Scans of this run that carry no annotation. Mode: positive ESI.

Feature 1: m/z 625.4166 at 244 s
74.097:100 118.065:4 147.186:9 183.162:32 185.159:34 235.050:4 416.957:5 512.822:4

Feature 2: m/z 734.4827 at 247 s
74.097:100 103.055:5 147.186:13 183.162:61 185.159:50 268.912:5 294.228:9 303.326:10 344.147:5 347.849:5 497.710:5

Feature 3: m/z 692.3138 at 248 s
74.097:17 217.204:8 481.263:20 539.268:100

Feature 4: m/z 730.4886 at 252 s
74.097:100 147.186:15 183.162:80 185.159:17 292.227:4

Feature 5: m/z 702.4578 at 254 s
74.097:100 93.946:5 103.975:6 123.833:5 147.185:13 183.162:65 185.159:14 216.926:38 303.339:12 637.640:6

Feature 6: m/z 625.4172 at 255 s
74.097:100 147.186:11 183.162:27 185.160:46 224.243:9

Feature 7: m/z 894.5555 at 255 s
74.097:78 147.186:16 183.162:100 185.160:30 292.228:9 303.329:10 401.295:13 403.291:20

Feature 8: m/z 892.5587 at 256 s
74.097:61 118.119:5 147.186:11 183.162:100 185.160:14 216.968:9 216.993:25 292.227:8 303.346:7 401.294:18 403.291:10 425.831:6 462.500:5 527.781:5 680.899:5 863.390:6

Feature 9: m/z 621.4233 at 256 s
74.097:100 147.186:10 183.162:52 185.159:14

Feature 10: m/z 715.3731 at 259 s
92.953:3 187.975:3 201.889:3 223.057:5 403.421:4 595.334:28 616.449:3 657.368:52 658.343:3 715.371:100

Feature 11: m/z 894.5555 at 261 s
74.097:78 147.185:11 164.900:5 183.162:100 185.159:31 203.906:5 216.797:35 220.215:5 292.231:5 294.226:11 303.324:11 401.294:18 403.291:23

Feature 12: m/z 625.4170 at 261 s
74.097:100 147.185:8 183.162:28 185.160:38 200.965:5 218.039:9 218.065:16 233.811:5 303.323:5 552.068:5

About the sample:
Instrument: Q Exactive HF
Preparation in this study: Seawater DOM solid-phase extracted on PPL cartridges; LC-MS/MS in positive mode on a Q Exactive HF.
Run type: pooled QC
Method: LC-MS/MS positive mode, Q Exactive HF
Project: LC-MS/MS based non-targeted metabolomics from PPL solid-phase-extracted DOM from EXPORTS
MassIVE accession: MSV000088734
